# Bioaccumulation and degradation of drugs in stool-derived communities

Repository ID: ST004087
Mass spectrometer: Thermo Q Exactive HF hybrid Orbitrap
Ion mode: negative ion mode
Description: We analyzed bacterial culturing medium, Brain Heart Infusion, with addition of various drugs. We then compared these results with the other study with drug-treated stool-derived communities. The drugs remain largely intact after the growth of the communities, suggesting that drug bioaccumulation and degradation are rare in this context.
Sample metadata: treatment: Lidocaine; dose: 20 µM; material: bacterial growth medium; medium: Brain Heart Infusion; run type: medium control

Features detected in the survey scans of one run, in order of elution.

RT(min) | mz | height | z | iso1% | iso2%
2.21 | 594.289 | 3.5e5 | - | - | -
2.21 | 322.111 | 3.4e5 | - | - | -
2.21 | 289.141 | 3.4e5 | - | - | -
2.21 | 465.194 | 3.2e5 | - | - | -
2.21 | 651.326 | 2.9e5 | - | - | -
2.21 | 134.864 | 2.9e5 | - | - | -
2.21 | 174.839 | 2.8e5 | - | - | -
2.21 | 269.037 | 2.5e5 | - | - | -
2.21 | 212.033 | 2.2e5 | - | - | -
2.21 | 336.134 | 2.1e5 | - | - | -
2.21 | 384.169 | 1.9e5 | - | - | -
2.21 | 66.284 | 1.8e5 | - | - | -
2.21 | 374.141 | 1.8e5 | - | - | -
2.21 | 74.536 | 1.6e5 | - | - | -
2.21 | 83.530 | 1.6e5 | - | - | -
2.21 | 241.119 | 1.5e5 | - | - | -
2.21 | 66.283 | 1.5e5 | - | - | -
2.22 | 336.170 | 1.5e6 | - | - | -
2.22 | 564.260 | 1.4e6 | 1 | 39 | 30
2.22 | 687.421 | 7.4e5 | 1 | 33 | -
2.22 | 407.113 | 4.3e5 | - | - | -
2.22 | 185.165 | 4.3e5 | - | - | -
2.22 | 159.845 | 4.2e5 | - | - | -
2.22 | 482.299 | 3.6e5 | - | - | -
2.22 | 274.141 | 2.6e5 | - | - | -
2.22 | 320.135 | 2.4e5 | - | - | -
2.22 | 151.873 | 1.3e5 | - | - | -
2.23 | 427.185 | 1.5e6 | 1 | 19 | 39
2.23 | 417.218 | 6.8e5 | - | - | -
2.23 | 453.195 | 6.5e5 | - | - | -
2.23 | 338.167 | 4.6e5 | - | - | -
2.23 | 285.076 | 3.1e5 | - | - | -
2.23 | 174.946 | 2.8e5 | - | - | -
2.23 | 219.008 | 2.8e5 | - | - | -
2.23 | 135.894 | 2.5e5 | - | - | -
2.23 | 455.192 | 2.0e5 | - | - | -
2.23 | 270.146 | 1.8e5 | - | - | -
2.23 | 193.979 | 1.7e5 | - | - | -
2.23 | 197.973 | 1.3e5 | - | - | -
2.23 | 136.891 | 7.4e5 | - | - | -
2.23 | 290.139 | 7.3e5 | - | - | -
2.23 | 368.102 | 7.2e5 | - | - | -
2.23 | 332.126 | 6.6e5 | - | - | -
2.23 | 70.945 | 5.1e5 | - | - | -
2.23 | 327.135 | 4.6e5 | 1 | 21 | -
2.23 | 326.115 | 4.5e5 | - | - | -
2.23 | 140.975 | 4.3e5 | - | - | -
2.23 | 279.099 | 4.0e5 | - | - | -
2.23 | 261.055 | 3.5e5 | - | - | -
2.23 | 372.144 | 3.4e5 | - | - | -
2.23 | 328.113 | 3.3e5 | - | - | -
2.23 | 115.920 | 3.1e5 | - | - | -
2.23 | 162.830 | 2.0e5 | - | - | -
2.23 | 292.136 | 1.8e5 | - | - | -
2.24 | 82.971 | 1.3e6 | - | - | -
2.24 | 142.972 | 4.4e5 | - | - | -
2.24 | 72.942 | 4.0e5 | - | - | -
2.24 | 87.972 | 3.2e5 | - | - | -
2.24 | 195.976 | 3.0e5 | - | - | -
2.24 | 89.969 | 2.2e5 | - | - | -
2.24 | 363.112 | 2.1e5 | - | - | -
2.24 | 252.942 | 1.4e5 | - | - | -
2.25 | 329.127 | 1.2e6 | 1 | 17 | 30
2.25 | 227.069 | 7.3e5 | - | - | -
2.25 | 251.059 | 6.0e5 | - | - | -
2.25 | 265.083 | 2.2e5 | - | - | -
2.25 | 226.049 | 1.6e5 | - | - | -
2.26 | 155.865 | 9.5e5 | - | - | -
2.26 | 221.024 | 9.1e5 | - | - | -
2.26 | 200.067 | 8.8e5 | - | - | -
2.26 | 328.094 | 7.1e5 | - | - | -
2.26 | 238.041 | 7.1e5 | - | - | -
2.26 | 488.262 | 6.6e5 | - | - | -
2.26 | 373.177 | 5.4e5 | - | - | -
2.26 | 170.056 | 4.9e5 | - | - | -
2.26 | 290.104 | 4.9e5 | - | - | -
2.26 | 215.082 | 4.8e5 | - | - | -
2.26 | 236.929 | 2.9e5 | - | - | -
2.26 | 217.083 | 1.8e5 | - | - | -
2.26 | 172.957 | 1.7e5 | - | - | -
2.26 | 451.178 | 1.7e5 | - | - | -
2.26 | 115.039 | 1.4e5 | - | - | -
2.26 | 139.998 | 1.4e5 | - | - | -
2.26 | 286.141 | 1.5e6 | 1 | 13 | -
2.26 | 405.155 | 1.4e6 | - | - | -
2.26 | 369.178 | 1.3e6 | 1 | 18 | -
2.26 | 182.032 | 1.2e6 | - | - | -
2.26 | 245.114 | 1.1e6 | - | - | -
2.26 | 160.878 | 1.1e6 | - | - | -
2.26 | 162.876 | 1.0e6 | - | - | -
2.26 | 368.087 | 9.8e5 | - | - | -
2.26 | 247.049 | 7.3e5 | - | - | -
2.26 | 300.157 | 6.9e5 | - | - | -
2.26 | 527.192 | 6.4e5 | - | - | -
2.26 | 362.186 | 6.0e5 | - | - | -
2.26 | 370.154 | 5.9e5 | 1 | 24 | -
2.26 | 152.002 | 5.6e5 | - | - | -
2.26 | 231.098 | 5.6e5 | - | - | -
2.26 | 167.001 | 4.8e5 | - | - | -
2.26 | 228.037 | 4.7e5 | - | - | -
